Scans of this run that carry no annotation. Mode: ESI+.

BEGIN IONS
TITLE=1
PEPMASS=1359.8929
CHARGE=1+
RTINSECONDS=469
223.0655 6
267.0020 10
281.0551 22
297.0820 10
341.0190 10
355.0701 69
356.0697 23
357.0709 15
369.1241 4
371.1031 100
372.0765 3
372.1054 19
373.0985 7
429.0886 98
431.0904 8
445.1186 48
446.1205 14
503.1083 11
520.1368 11
521.1403 4
END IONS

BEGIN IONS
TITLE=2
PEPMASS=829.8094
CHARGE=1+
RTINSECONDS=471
523.4735 21
524.4703 13
569.5392 5
570.5458 100
571.5475 4
829.8015 6
END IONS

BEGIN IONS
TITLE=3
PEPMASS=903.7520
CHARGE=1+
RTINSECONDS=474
81.0704 27
265.2448 7
302.2632 13
345.2834 17
403.4899 14
551.5193 16
602.5179 15
603.5260 34
604.5292 100
605.5357 12
606.5480 51
607.5563 35
630.5427 5
886.7715 5
END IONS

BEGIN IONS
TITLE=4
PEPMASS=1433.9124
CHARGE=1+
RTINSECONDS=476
147.0661 4
207.0354 5
221.0824 23
266.9997 7
281.0517 94
297.1168 4
341.0169 6
341.1852 4
342.0195 9
355.0673 86
356.0713 8
369.1190 12
371.0993 100
372.0980 25
413.0553 6
429.0890 38
430.0891 10
431.0946 5
445.1212 21
446.8231 4
447.1237 8
503.1067 2
503.8466 2
519.1341 10
577.1250 8
800.1734 13
1080.8479 2
END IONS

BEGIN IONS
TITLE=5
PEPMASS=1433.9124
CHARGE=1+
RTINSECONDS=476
222.0895 9
281.0542 13
295.1001 15
341.0191 13
355.0690 97
371.1012 100
429.0905 39
430.0860 9
445.1195 98
504.1032 15
519.1386 10
521.1423 7
947.2145 7
END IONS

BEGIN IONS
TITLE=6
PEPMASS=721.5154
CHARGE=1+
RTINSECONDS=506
306.1520 35
347.2861 31
397.2723 100
398.2729 30
414.8430 30
435.0786 23
471.2342 68
END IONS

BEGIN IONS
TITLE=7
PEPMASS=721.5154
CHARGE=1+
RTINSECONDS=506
357.4083 10
397.2725 100
595.8475 50
639.8742 58
687.4147 35
721.5067 99
END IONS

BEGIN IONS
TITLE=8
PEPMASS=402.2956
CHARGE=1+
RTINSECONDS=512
175.1121 10
254.2883 4
402.2915 100
END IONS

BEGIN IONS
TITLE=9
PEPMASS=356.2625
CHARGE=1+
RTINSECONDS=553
325.2147 100
END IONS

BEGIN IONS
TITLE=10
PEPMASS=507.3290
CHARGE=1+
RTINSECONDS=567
135.0799 21
175.1131 34
209.1160 29
251.1620 100
486.2912 4
491.3000 8
END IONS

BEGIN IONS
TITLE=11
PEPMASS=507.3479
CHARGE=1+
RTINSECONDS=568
73.0636 45
191.1075 8
209.1150 66
241.1464 7
251.1652 100
253.2135 6
341.1729 9
END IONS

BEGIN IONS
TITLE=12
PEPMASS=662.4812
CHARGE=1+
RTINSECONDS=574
328.2506 2
495.2686 50
551.3306 78
558.8098 4
607.3911 100
END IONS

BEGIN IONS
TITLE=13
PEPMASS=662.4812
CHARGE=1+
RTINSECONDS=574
100.1133 7
270.3127 3
282.0752 3
383.1311 11
495.2693 9
511.2163 3
535.3423 9
551.3286 37
607.3937 100
645.4674 10
662.4879 7
END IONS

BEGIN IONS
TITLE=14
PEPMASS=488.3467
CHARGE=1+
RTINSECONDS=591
103.0773 74
133.0847 100
195.1051 16
372.2063 54
453.2240 49
END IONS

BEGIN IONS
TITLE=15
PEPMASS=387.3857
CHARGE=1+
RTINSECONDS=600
91.0544 60
118.0854 6
273.1795 7
296.3297 100
END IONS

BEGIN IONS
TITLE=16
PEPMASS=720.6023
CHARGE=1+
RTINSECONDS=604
252.1643 16
327.1559 78
397.2837 100
471.2367 87
END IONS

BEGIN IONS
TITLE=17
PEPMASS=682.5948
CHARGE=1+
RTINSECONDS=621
73.0281 82
87.0252 12
89.0060 83
115.0206 100
143.0144 76
227.0862 9
233.1505 12
261.2286 4
413.3047 19
END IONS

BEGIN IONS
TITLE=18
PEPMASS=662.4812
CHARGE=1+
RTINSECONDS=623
227.0786 8
366.1719 6
495.2697 7
551.3297 28
552.3015 3
601.3204 2
607.3926 100
END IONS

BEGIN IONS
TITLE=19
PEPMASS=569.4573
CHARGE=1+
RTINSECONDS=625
89.0600 27
103.1307 22
272.2574 21
281.1672 9
371.2260 100
448.2620 7
493.3741 16
553.4251 29
569.4556 15
END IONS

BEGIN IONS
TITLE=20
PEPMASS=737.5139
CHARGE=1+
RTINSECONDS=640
76.0754 100
570.2678 5
664.4584 12
737.5145 40
END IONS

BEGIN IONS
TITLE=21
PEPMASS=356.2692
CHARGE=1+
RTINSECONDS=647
73.0277 98
116.0677 100
131.0337 37
298.3460 75
END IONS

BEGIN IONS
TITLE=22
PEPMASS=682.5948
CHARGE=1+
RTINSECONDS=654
71.0852 25
89.0052 70
115.0208 63
143.0167 100
209.1220 6
371.1574 18
578.0192 4
END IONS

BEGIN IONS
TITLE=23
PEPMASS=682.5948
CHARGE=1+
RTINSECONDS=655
115.0190 15
143.0163 75
157.1223 15
413.3065 100
665.4557 16
END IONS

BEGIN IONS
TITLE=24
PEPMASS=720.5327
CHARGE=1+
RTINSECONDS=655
60.0640 56
87.0423 30
137.0550 91
147.0789 18
209.1181 56
259.1519 30
397.2729 100
498.2383 7
END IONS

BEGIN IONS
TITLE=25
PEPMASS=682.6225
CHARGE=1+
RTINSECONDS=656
73.0264 5
115.0205 38
143.0154 100
161.0237 4
413.3104 96
431.3156 6
END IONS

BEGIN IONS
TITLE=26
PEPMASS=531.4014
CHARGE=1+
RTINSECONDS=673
69.0428 47
105.0002 48
107.0497 37
135.0848 9
143.0149 40
149.0583 37
261.1907 29
308.1075 39
329.2121 100
345.2067 26
423.3289 51
473.9536 21
515.4103 67
END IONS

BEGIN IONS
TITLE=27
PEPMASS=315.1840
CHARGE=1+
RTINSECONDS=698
133.1002 22
259.0930 18
297.2591 100
END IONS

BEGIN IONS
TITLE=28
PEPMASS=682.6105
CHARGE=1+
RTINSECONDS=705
89.0061 7
115.0210 42
143.0161 45
196.1345 7
359.2997 10
413.3092 100
625.2005 4
665.3517 9
665.3935 4
END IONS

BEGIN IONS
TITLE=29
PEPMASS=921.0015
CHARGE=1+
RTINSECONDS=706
143.0678 97
163.1087 100
191.1106 30
858.5229 19
END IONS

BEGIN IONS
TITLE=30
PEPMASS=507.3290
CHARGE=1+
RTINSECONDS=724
73.0653 7
167.1425 9
173.0944 9
209.1148 37
251.1650 100
281.1698 11
291.1952 9
321.1751 12
417.2181 7
END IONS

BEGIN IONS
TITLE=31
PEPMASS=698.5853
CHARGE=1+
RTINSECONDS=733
67.0557 36
73.0267 33
83.0850 16
97.1030 37
105.0009 85
111.1197 53
123.0101 32
163.0732 46
269.2867 33
285.1176 9
309.1479 15
352.8566 24
375.2965 57
429.3029 100
447.3141 9
487.2129 21
681.5855 19
698.5780 15
END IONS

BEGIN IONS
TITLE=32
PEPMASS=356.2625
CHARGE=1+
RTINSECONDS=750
281.1774 100
312.2668 62
339.1981 36
END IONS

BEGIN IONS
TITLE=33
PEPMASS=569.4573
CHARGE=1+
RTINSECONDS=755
89.0612 15
121.0529 12
123.0546 22
133.0860 100
177.1092 10
371.2319 4
END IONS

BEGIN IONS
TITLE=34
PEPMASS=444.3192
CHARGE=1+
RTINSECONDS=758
442.8722 29
444.2294 21
444.3358 100
END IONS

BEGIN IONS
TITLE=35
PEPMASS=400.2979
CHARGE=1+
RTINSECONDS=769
76.0757 64
177.1105 100
293.0606 36
329.2086 34
END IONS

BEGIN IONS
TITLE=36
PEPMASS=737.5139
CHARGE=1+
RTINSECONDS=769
76.0762 100
91.0520 27
298.3452 48
663.4518 5
END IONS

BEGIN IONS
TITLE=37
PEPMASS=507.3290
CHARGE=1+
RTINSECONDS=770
100.1108 8
131.0868 35
173.0936 18
209.1183 55
251.1634 100
281.1763 18
386.0914 5
507.3251 7
END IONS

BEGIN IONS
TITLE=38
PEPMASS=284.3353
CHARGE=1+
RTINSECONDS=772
225.0806 6
284.3320 100
END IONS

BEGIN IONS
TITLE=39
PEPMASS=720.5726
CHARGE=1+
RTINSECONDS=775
138.0903 100
298.3444 19
299.2149 39
347.2920 41
397.2751 19
429.1844 27
470.2548 17
483.3240 15
495.2612 71
686.5101 55
693.1928 33
END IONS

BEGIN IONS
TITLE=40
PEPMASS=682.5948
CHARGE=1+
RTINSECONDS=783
85.1026 11
89.0041 17
100.1121 4
115.0209 100
143.0145 97
283.1189 13
413.3083 82
666.5275 5
682.6050 3
END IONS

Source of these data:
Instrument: 6560 Q-TOF LC/MS
Study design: Untargeted LC-HRMS lipidomics platform applied to zebrafish liver tissue.
Run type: pooled QC
Study: Lipidomics of zebrafish liver tissues
